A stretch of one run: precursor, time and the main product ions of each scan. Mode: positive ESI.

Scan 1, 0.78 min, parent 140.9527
97.0568 = 12%, 97.9711 = 100%, 106.9369 = 39%, 108.9598 = 48%, 112.0887 = 59%, 113.9579 = 58%, 118.9402 = 53%, 123.0228 = 37%, 124.0867 = 67%, 124.9377 = 11%, 131.9684 = 84%

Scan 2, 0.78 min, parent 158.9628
97.9912 = 1%, 100.0764 = 100%, 104.8653 = 1%, 106.9927 = 2%, 112.0790 = 5%, 113.0615 = 2%, 114.1201 = 2%, 115.1134 = 2%, 118.0903 = 2%, 125.9483 = 2%, 131.9786 = 1%, 140.0685 = 3%, 141.0546 = 2%, 142.0389 = 2%, 142.0853 = 14%, 146.9632 = 2%, 153.0042 = 2%, 153.9543 = 2%, 158.9625 = 2%

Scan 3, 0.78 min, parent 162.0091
101.0817 = 100%, 102.0736 = 37%, 105.0285 = 75%, 111.0458 = 40%, 121.1050 = 41%, 143.0822 = 7%, 145.8993 = 24%, 159.9807 = 53%

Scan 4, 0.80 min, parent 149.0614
97.0656 = 4%, 100.9942 = 5%, 102.0625 = 5%, 105.0339 = 29%, 106.0429 = 4%, 149.0633 = 100%

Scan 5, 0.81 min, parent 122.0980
104.0003 = 2%, 105.0707 = 100%, 106.0767 = 6%, 122.0981 = 92%

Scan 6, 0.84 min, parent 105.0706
103.0470 = 3%, 103.0608 = 2%, 105.0718 = 100%

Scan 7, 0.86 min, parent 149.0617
105.0082 = 5%, 105.0312 = 15%, 149.0602 = 100%

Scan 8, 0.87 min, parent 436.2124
105.0549 = 17%, 105.0740 = 43%, 106.0760 = 10%, 122.0276 = 8%, 122.0680 = 6%, 122.0971 = 100%, 123.0838 = 6%, 123.1009 = 7%, 155.0286 = 7%, 188.0208 = 2%, 197.0052 = 6%, 226.1025 = 3%, 227.0292 = 8%, 233.0860 = 15%, 247.1391 = 5%, 263.0517 = 5%, 266.1769 = 3%, 295.0435 = 6%, 333.1446 = 3%, 339.0545 = 5%, 339.2303 = 5%, 369.1153 = 7%, 391.2766 = 4%, 419.1158 = 5%

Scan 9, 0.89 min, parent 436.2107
105.0762 = 16%, 122.0671 = 8%, 122.0983 = 100%, 122.1457 = 4%, 123.1032 = 15%, 129.0583 = 11%, 133.0176 = 10%, 164.9174 = 11%, 203.0058 = 9%, 233.0727 = 6%, 234.0819 = 12%, 249.0469 = 10%, 253.0940 = 5%, 261.1204 = 11%, 264.1105 = 9%, 303.0605 = 5%, 320.7551 = 3%, 336.1321 = 6%

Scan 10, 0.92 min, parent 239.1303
105.0341 = 20%, 109.1088 = 12%, 117.0905 = 30%, 137.0167 = 21%, 163.0353 = 11%, 163.0787 = 100%, 164.0909 = 15%, 221.1752 = 3%, 231.0503 = 11%

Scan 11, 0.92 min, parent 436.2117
105.0750 = 28%, 122.0637 = 16%, 122.0974 = 100%, 157.0780 = 16%, 178.0831 = 11%, 185.0049 = 9%, 197.0815 = 15%, 207.1005 = 9%, 209.0663 = 20%, 225.1062 = 13%, 229.0352 = 11%, 233.0834 = 14%, 261.0956 = 9%, 304.0901 = 16%, 331.2187 = 14%, 337.7442 = 5%, 354.9572 = 17%, 412.9888 = 12%, 434.0541 = 14%, 434.1725 = 11%

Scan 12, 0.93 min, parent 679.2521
236.7430 = 2%, 243.0616 = 7%, 298.0606 = 6%, 317.1970 = 6%, 321.0250 = 5%, 337.0229 = 5%, 337.1047 = 53%, 338.0394 = 6%, 338.0900 = 15%, 338.1133 = 10%, 340.0133 = 3%, 351.0859 = 4%, 364.8528 = 2%, 365.0364 = 7%, 365.0826 = 14%, 365.1425 = 100%, 365.7742 = 2%, 366.0882 = 3%, 366.1389 = 22%, 367.1334 = 8%, 580.9554 = 1%

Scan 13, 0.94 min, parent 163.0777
105.0352 = 17%, 106.9697 = 9%, 120.0673 = 17%, 121.0520 = 14%, 123.0067 = 11%, 163.0791 = 100%

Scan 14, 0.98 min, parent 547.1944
131.9679 = 2%, 160.1190 = 4%, 204.1168 = 2%, 228.9038 = 2%, 231.1708 = 2%, 233.0332 = 5%, 233.0538 = 4%, 233.0833 = 12%, 234.1235 = 1%, 293.9765 = 2%, 317.1957 = 2%, 319.1013 = 1%, 328.1423 = 2%, 337.1042 = 100%, 338.1093 = 21%, 339.0635 = 2%, 339.1067 = 2%, 340.0785 = 2%, 340.1249 = 2%, 340.3197 = 1%, 365.1319 = 2%, 367.1214 = 2%, 390.8107 = 1%, 391.1121 = 1%, 502.2233 = 2%

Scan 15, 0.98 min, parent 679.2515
187.9846 = 4%, 243.0993 = 4%, 270.9232 = 2%, 285.0687 = 3%, 320.1187 = 3%, 326.1723 = 3%, 336.1196 = 2%, 336.9947 = 3%, 337.1077 = 43%, 338.0642 = 4%, 338.1079 = 22%, 339.2163 = 3%, 339.9983 = 5%, 340.7163 = 2%, 343.1646 = 5%, 364.0235 = 4%, 365.0443 = 4%, 365.1355 = 100%, 366.1021 = 5%, 366.1360 = 25%, 372.2812 = 3%, 394.1238 = 2%, 399.3885 = 2%, 414.2285 = 4%, 464.8389 = 5%, 489.0344 = 4%, 676.3194 = 2%, 677.2515 = 3%

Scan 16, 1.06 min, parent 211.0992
105.0359 = 20%, 149.0585 = 100%, 150.0589 = 18%, 167.0402 = 12%, 209.1154 = 12%

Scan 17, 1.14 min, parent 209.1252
105.0268 = 16%, 149.0637 = 12%, 209.1275 = 100%

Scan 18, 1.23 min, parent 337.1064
151.1513 = 4%, 337.1066 = 100%

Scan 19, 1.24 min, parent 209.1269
105.0359 = 10%, 149.0371 = 9%, 149.0665 = 10%, 209.1265 = 100%

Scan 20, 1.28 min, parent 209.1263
149.0406 = 6%, 209.1293 = 100%

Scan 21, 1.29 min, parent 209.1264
105.0323 = 100%, 155.0909 = 27%

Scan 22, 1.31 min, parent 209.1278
94.9978 = 14%, 105.0286 = 13%, 107.0861 = 11%, 209.1280 = 100%

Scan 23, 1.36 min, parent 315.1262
105.0363 = 15%, 149.0600 = 100%, 150.0504 = 14%, 150.0718 = 12%, 163.0828 = 12%, 310.0898 = 4%

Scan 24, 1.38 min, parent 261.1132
223.0434 = 5%, 259.1877 = 12%, 261.1094 = 100%

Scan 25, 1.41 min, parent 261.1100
260.1616 = 14%, 260.9850 = 12%, 261.0358 = 12%, 261.1090 = 100%

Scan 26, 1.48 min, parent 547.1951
233.0402 = 3%, 233.0762 = 15%, 258.9151 = 6%, 262.1088 = 7%, 334.6726 = 3%, 337.1055 = 100%, 337.9529 = 9%, 338.0633 = 5%, 338.1066 = 12%, 339.1194 = 8%, 339.4007 = 1%, 365.1467 = 4%, 466.5191 = 2%, 526.1855 = 5%

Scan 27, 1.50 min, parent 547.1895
233.0764 = 18%, 234.0857 = 5%, 273.2208 = 4%, 328.9035 = 1%, 337.0998 = 100%, 338.0187 = 4%, 338.0515 = 3%, 338.1120 = 35%, 339.1040 = 6%, 339.2258 = 2%, 341.1428 = 2%, 399.2336 = 4%

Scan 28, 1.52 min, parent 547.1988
233.0749 = 15%, 254.0371 = 5%, 337.0021 = 3%, 337.0331 = 4%, 337.1063 = 100%, 338.0391 = 4%, 338.0699 = 7%, 338.1164 = 48%, 339.1212 = 7%, 367.1219 = 5%, 389.1360 = 4%

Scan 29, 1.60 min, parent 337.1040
297.1349 = 73%, 313.1545 = 80%, 314.7695 = 29%, 331.2029 = 100%, 334.2982 = 39%, 335.1268 = 67%

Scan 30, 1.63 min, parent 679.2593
306.2356 = 5%, 312.9323 = 8%, 337.0475 = 4%, 337.1049 = 50%, 338.0981 = 18%, 339.1008 = 5%, 362.7087 = 2%, 364.9717 = 6%, 365.0386 = 6%, 365.1353 = 100%, 365.7513 = 2%, 366.0470 = 2%, 366.1106 = 8%, 366.1409 = 41%, 366.1746 = 7%, 366.3149 = 2%, 366.7348 = 3%, 367.1316 = 6%, 383.0911 = 9%, 423.1283 = 5%, 473.1516 = 4%, 563.1739 = 3%, 563.8872 = 4%, 592.6533 = 4%, 676.2980 = 9%, 676.3658 = 2%

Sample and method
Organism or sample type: Homo sapiens
Instrument: maXis
Study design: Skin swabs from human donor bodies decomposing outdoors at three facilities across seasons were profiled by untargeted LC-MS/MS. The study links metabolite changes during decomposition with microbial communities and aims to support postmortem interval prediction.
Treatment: decomposition of donor body outdoors
Material: skin swab
Clinical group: deceased
Method: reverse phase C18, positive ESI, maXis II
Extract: 80% methanol
Project: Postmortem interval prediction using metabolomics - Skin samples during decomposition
